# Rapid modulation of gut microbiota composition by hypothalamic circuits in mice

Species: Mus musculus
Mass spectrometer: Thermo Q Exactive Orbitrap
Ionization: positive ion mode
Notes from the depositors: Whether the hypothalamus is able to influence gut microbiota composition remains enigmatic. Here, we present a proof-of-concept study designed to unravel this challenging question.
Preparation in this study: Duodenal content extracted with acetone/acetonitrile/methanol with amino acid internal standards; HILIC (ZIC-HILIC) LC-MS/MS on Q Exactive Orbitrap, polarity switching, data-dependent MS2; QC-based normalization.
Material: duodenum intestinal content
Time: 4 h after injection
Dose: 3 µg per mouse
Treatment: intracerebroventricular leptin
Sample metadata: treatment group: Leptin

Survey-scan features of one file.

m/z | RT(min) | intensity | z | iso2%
122.0709 | 18.44 | 4.1e4 | - | -
239.1487 | 18.44 | 3.4e4 | - | -
149.0710 | 18.44 | 3.4e4 | - | -
161.1284 | 18.49 | 7.0e5 | 1 | -
107.0604 | 18.49 | 3.5e4 | - | -
204.1342 | 18.55 | 4.0e5 | - | -
69.0449 | 18.55 | 1.6e5 | - | -
139.0978 | 18.55 | 1.3e5 | - | -
262.1507 | 18.60 | 1.2e6 | - | -
141.1134 | 18.60 | 5.9e5 | - | -
246.1558 | 18.60 | 5.4e5 | - | -
284.1326 | 18.60 | 1.3e5 | - | -
314.1455 | 18.60 | 5.7e4 | - | -
226.1548 | 18.60 | 4.0e4 | - | -
212.1028 | 18.60 | 3.4e4 | - | -
83.0630 | 18.65 | 3.1e5 | - | -
335.1920 | 18.65 | 3.3e4 | - | -
206.1519 | 18.71 | 3.0e5 | 2 | -
261.1554 | 18.71 | 2.2e5 | - | -
110.0599 | 18.71 | 9.8e4 | - | -
104.0706 | 18.76 | 9.0e5 | - | -
218.1497 | 18.76 | 4.5e5 | - | -
118.0663 | 18.76 | 1.9e5 | - | -
275.1710 | 18.76 | 1.8e5 | - | -
231.1701 | 18.76 | 6.0e4 | - | -
190.1073 | 18.76 | 5.5e4 | - | -
241.1543 | 18.76 | 4.1e4 | - | -
138.0582 | 18.76 | 3.8e4 | - | -
137.1073 | 18.76 | 3.4e4 | - | -
114.0624 | 18.81 | 3.2e5 | - | -
175.1441 | 18.81 | 1.0e5 | - | -
234.1446 | 18.92 | 6.7e5 | - | -
114.0623 | 18.92 | 2.9e5 | - | -
256.1265 | 18.92 | 1.7e5 | - | -
110.0714 | 18.92 | 3.4e4 | - | -
130.1339 | 18.97 | 5.6e4 | - | -
110.0600 | 19.08 | 1.0e5 | - | -
264.1200 | 19.08 | 5.0e4 | - | -
156.1495 | 19.08 | 4.4e4 | - | -
124.0428 | 19.08 | 4.0e4 | - | -
292.2267 | 19.08 | 3.8e4 | - | -
72.0809 | 19.13 | 5.0e5 | 1 | -
132.1071 | 19.13 | 9.0e4 | - | -
150.0771 | 19.13 | 7.1e4 | - | -
137.0513 | 19.13 | 3.9e4 | - | -
164.1070 | 19.13 | 3.7e4 | - | -
104.0706 | 19.19 | 1.2e6 | - | -
109.0761 | 19.19 | 7.6e4 | - | -
142.9385 | 19.24 | 6.4e4 | - | -
201.9756 | 19.24 | 6.1e4 | - | -
223.9615 | 19.24 | 3.4e4 | - | -
395.7155 | 19.29 | 6.2e4 | - | -
82.9449 | 19.35 | 4.0e4 | - | -
143.1542 | 19.46 | 4.3e4 | - | -
112.0394 | 19.46 | 3.3e4 | - | -
79.9898 | 19.51 | 5.7e5 | - | -
72.0809 | 19.51 | 4.7e5 | - | -
171.1491 | 19.51 | 3.9e5 | 1 | -
83.0579 | 19.51 | 3.1e5 | - | -
246.1808 | 19.51 | 8.6e4 | - | -
208.9183 | 19.51 | 8.0e4 | - | -
396.3103 | 19.51 | 5.4e4 | - | -
115.0725 | 19.51 | 4.3e4 | - | -
226.9361 | 19.51 | 4.0e4 | - | -
639.5741 | 19.51 | 4.0e4 | - | -
373.3136 | 19.51 | 3.9e4 | - | -
144.9821 | 19.56 | 1.2e6 | - | -
88.0757 | 19.56 | 9.3e5 | - | -
130.1590 | 19.56 | 8.6e5 | - | -
104.0706 | 19.56 | 8.1e5 | - | -
141.1134 | 19.56 | 5.0e5 | - | -
634.5403 | 19.56 | 1.4e5 | - | -
142.9480 | 19.56 | 1.2e5 | - | -
161.1648 | 19.56 | 6.4e4 | - | -
114.0756 | 19.56 | 3.9e4 | - | -
186.0761 | 19.56 | 3.7e4 | - | -
107.9668 | 19.61 | 9.5e5 | - | -
158.9640 | 19.61 | 6.9e4 | - | -
662.5716 | 19.61 | 6.4e4 | 1 | -
227.9255 | 19.61 | 5.0e4 | - | -
204.1341 | 19.61 | 3.9e4 | - | -
181.0144 | 19.61 | 3.5e4 | - | -
192.9444 | 19.67 | 2.0e5 | - | -
83.0813 | 19.67 | 9.5e4 | - | -
80.9480 | 19.72 | 1.2e5 | - | -
81.0471 | 19.72 | 1.1e5 | - | -
83.0569 | 19.77 | 1.4e5 | - | -
83.0406 | 19.83 | 1.3e5 | - | -
121.9744 | 19.83 | 5.4e4 | - | -
230.9149 | 19.83 | 3.6e4 | - | -
369.2629 | 19.83 | 3.6e4 | - | -
240.9435 | 19.83 | 3.3e4 | - | -
144.9821 | 19.88 | 1.2e6 | - | -
79.9898 | 19.88 | 5.2e5 | - | -
83.0580 | 19.88 | 3.2e5 | - | -
635.5437 | 19.88 | 6.7e4 | - | -
277.9217 | 19.88 | 4.9e4 | - | -
167.9224 | 19.88 | 4.0e4 | - | -
112.0870 | 19.94 | 1.6e6 | 1 | -
123.9408 | 19.94 | 2.2e5 | - | -
